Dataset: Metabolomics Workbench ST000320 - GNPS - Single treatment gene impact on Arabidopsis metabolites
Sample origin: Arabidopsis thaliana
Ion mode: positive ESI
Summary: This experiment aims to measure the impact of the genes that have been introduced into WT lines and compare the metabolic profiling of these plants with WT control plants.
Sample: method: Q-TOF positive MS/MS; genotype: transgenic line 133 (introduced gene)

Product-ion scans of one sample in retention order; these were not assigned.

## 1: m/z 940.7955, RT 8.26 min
147.1223 Th / 4
259.2054 Th / 5
261.2205 Th / 5
319.2487 Th / 3
529.4359 Th / 3
595.4674 Th / 5
597.4868 Th / 29
599.4998 Th / 5
623.4873 Th / 3
625.5157 Th / 30
627.5285 Th / 35
628.5219 Th / 8
629.5406 Th / 11
645.5590 Th / 4
821.6697 Th / 6
887.7330 Th / 4
905.7557 Th / 100
905.9356 Th / 6
906.7742 Th / 10

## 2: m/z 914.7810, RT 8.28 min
109.1017 Th / 9
125.0993 Th / 10
265.2415 Th / 11
265.2846 Th / 7
279.2331 Th / 8
337.2706 Th / 12
339.2759 Th / 11
439.4060 Th / 7
542.4688 Th / 7
597.4841 Th / 48
599.4940 Th / 48
600.4933 Th / 10
600.5520 Th / 13
601.5235 Th / 57
615.5212 Th / 13
617.5143 Th / 19
710.7378 Th / 13
878.6791 Th / 13
878.7435 Th / 7
879.7443 Th / 100
879.8564 Th / 17
897.7697 Th / 11

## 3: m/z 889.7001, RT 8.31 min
59.0628 Th / 5
107.0867 Th / 9
109.1005 Th / 13
199.1367 Th / 5
227.1771 Th / 7
313.2784 Th / 8
313.3332 Th / 4
337.2717 Th / 7
399.8824 Th / 5
438.3264 Th / 6
571.4498 Th / 7
573.4941 Th / 22
574.4773 Th / 6
575.4870 Th / 18
576.5243 Th / 9
577.0721 Th / 6
597.4852 Th / 14
599.4927 Th / 4
615.4863 Th / 8
853.7577 Th / 8
854.7310 Th / 9
889.6895 Th / 100

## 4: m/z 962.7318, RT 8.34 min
132.8902 Th / 25
255.9476 Th / 39
263.2783 Th / 25
327.1800 Th / 26
367.2827 Th / 47
420.9079 Th / 41
441.0107 Th / 27
447.2583 Th / 44
513.9300 Th / 31
595.4771 Th / 29
600.7167 Th / 31
644.8544 Th / 28
680.8513 Th / 31
783.8293 Th / 27
804.4344 Th / 27
826.6232 Th / 29
833.5845 Th / 100
833.6547 Th / 54
839.4591 Th / 29
908.7666 Th / 47
912.4932 Th / 29
959.7880 Th / 48

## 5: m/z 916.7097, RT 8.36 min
124.0725 Th / 5
243.2135 Th / 8
317.1978 Th / 7
318.2535 Th / 12
340.3058 Th / 10
408.7447 Th / 3
520.1092 Th / 5
573.4821 Th / 11
588.4952 Th / 10
598.4937 Th / 16
599.5076 Th / 11
600.4919 Th / 11
601.5052 Th / 6
614.4726 Th / 9
633.4440 Th / 3
637.5051 Th / 8
756.5395 Th / 5
862.7286 Th / 4
880.7432 Th / 19
881.7428 Th / 6
887.2748 Th / 4
916.7051 Th / 100

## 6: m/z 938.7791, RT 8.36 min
137.1521 Th / 15
257.1842 Th / 25
259.2091 Th / 9
317.2497 Th / 17
481.5010 Th / 19
544.1167 Th / 9
593.4591 Th / 22
593.5582 Th / 9
595.4612 Th / 21
597.4796 Th / 67
625.5121 Th / 22
626.5243 Th / 10
627.5043 Th / 15
641.5178 Th / 48
643.5345 Th / 64
643.6277 Th / 12
719.4620 Th / 9
821.6946 Th / 10
903.7384 Th / 100
903.8381 Th / 11
905.2380 Th / 11
921.7343 Th / 21

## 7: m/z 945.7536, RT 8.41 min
166.8413 Th / 1
201.8839 Th / 1
270.9572 Th / 1
293.0026 Th / 1
330.2390 Th / 1
347.2581 Th / 3
349.2910 Th / 1
351.1014 Th / 1
429.9332 Th / 1
514.8941 Th / 1
592.2801 Th / 1
597.5193 Th / 1
621.4912 Th / 1
634.4802 Th / 1
664.4988 Th / 1
666.4950 Th / 1
741.0272 Th / 1
803.5715 Th / 1
816.6011 Th / 1
855.8480 Th / 1
857.2436 Th / 1
945.7501 Th / 100

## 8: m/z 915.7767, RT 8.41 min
121.1156 Th / 7
126.0619 Th / 6
217.9251 Th / 6
222.9909 Th / 9
345.2745 Th / 22
394.0723 Th / 16
519.4398 Th / 7
560.4111 Th / 8
597.4772 Th / 19
598.4908 Th / 15
599.5016 Th / 28
600.5073 Th / 34
601.5092 Th / 36
601.5836 Th / 11
602.5281 Th / 22
613.4960 Th / 18
616.4903 Th / 10
879.7446 Th / 38
880.7380 Th / 100
880.8869 Th / 8
898.7353 Th / 7
913.2144 Th / 8

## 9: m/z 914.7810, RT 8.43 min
59.0606 Th / 23
187.1435 Th / 6
261.2210 Th / 13
265.2510 Th / 12
317.2930 Th / 9
328.7158 Th / 10
353.2708 Th / 7
517.9468 Th / 8
575.2857 Th / 8
597.4926 Th / 21
599.4842 Th / 88
601.5267 Th / 36
603.5480 Th / 10
640.9733 Th / 9
671.5317 Th / 8
683.5805 Th / 8
755.6611 Th / 8
861.7197 Th / 9
879.7497 Th / 100
879.8621 Th / 12
880.3698 Th / 7
880.7643 Th / 7

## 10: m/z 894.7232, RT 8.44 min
67.0492 Th / 8
115.0794 Th / 4
184.0759 Th / 3
202.2422 Th / 1
208.0835 Th / 2
221.9196 Th / 1
284.2804 Th / 2
286.1510 Th / 1
358.3498 Th / 1
418.8130 Th / 1
571.0363 Th / 1
586.9738 Th / 2
617.9597 Th / 1
669.2859 Th / 1
674.5865 Th / 1
681.0906 Th / 1
709.3684 Th / 6
745.6161 Th / 1
752.2811 Th / 1
800.4652 Th / 2
858.8087 Th / 2
894.7200 Th / 100

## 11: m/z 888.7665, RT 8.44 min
131.0683 Th / 19
147.1215 Th / 17
173.1273 Th / 18
247.8674 Th / 9
261.2274 Th / 12
280.2162 Th / 9
321.2535 Th / 19
337.2744 Th / 30
410.8512 Th / 20
516.3029 Th / 10
555.4567 Th / 12
573.5037 Th / 25
575.5060 Th / 18
577.4867 Th / 16
597.4744 Th / 29
598.1859 Th / 10
599.4845 Th / 36
621.4972 Th / 11
627.5180 Th / 10
698.6827 Th / 10
853.7313 Th / 100
854.7790 Th / 10

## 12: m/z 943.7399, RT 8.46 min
45.0441 Th / 15
119.0832 Th / 15
230.2246 Th / 5
300.2459 Th / 4
316.7896 Th / 5
339.2602 Th / 4
448.3198 Th / 3
492.3804 Th / 4
500.3744 Th / 7
541.4094 Th / 3
550.6404 Th / 7
554.4119 Th / 4
600.5152 Th / 5
616.4992 Th / 6
628.5070 Th / 4
629.5289 Th / 11
638.2113 Th / 3
665.4758 Th / 8
691.4840 Th / 5
704.3726 Th / 5
821.6719 Th / 4
943.7450 Th / 100
